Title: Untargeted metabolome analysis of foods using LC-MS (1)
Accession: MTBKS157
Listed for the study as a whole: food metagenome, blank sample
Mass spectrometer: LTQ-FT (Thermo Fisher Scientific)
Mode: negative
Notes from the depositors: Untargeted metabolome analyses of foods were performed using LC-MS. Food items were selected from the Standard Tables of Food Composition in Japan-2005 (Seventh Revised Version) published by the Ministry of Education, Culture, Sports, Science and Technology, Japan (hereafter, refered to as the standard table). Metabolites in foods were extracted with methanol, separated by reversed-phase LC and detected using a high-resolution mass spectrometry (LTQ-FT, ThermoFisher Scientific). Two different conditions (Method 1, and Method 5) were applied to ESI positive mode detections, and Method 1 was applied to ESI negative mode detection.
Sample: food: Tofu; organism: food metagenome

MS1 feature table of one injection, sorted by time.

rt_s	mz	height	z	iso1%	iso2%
4115	481.136	2.3e4	-	-	-
4115	966.133	2.0e4	-	-	-
4115	845.087	1.9e4	-	-	-
4115	518.840	1.8e4	-	-	-
4115	483.726	1.7e4	-	-	-
4115	751.780	1.6e4	-	-	-
4117	795.431	7.9e4	1	68	-
4117	1124.128	2.9e4	-	-	-
4117	1127.653	2.6e4	-	-	-
4117	560.324	2.6e4	-	-	-
4117	1122.373	2.5e4	-	-	-
4117	1125.888	1.8e4	-	-	-
4117	674.488	1.7e4	-	-	-
4117	1343.899	1.6e4	-	-	-
4117	845.473	1.6e4	-	-	-
4117	483.076	1.5e4	-	-	-
4119	690.562	4.7e4	-	-	-
4119	562.076	3.4e4	-	-	-
4119	1120.624	3.3e4	-	-	-
4119	677.029	3.2e4	-	-	-
4119	424.959	2.3e4	-	-	-
4119	1338.237	2.2e4	-	-	-
4119	847.078	2.1e4	-	-	-
4119	1338.738	1.6e4	-	-	-
4119	795.508	1.6e4	1	59	-
4121	424.966	2.3e4	-	-	-
4121	394.612	2.2e4	-	-	-
4123	797.439	5.0e4	1	16	-
4123	159.095	3.4e4	-	-	-
4123	1203.715	2.3e4	1	58	25
4123	941.388	1.6e4	-	-	-
4125	858.453	9.0e4	1	43	-
4125	795.407	4.3e4	1	46	-
4125	690.546	3.6e4	-	-	-
4125	795.491	2.8e4	1	60	27
4125	795.396	1.7e4	-	-	-
4127	613.841	3.0e4	-	-	-
4127	1125.701	1.9e4	1	73	-
4132	911.469	2.2e4	1	46	-
4132	863.444	2.1e4	-	-	-
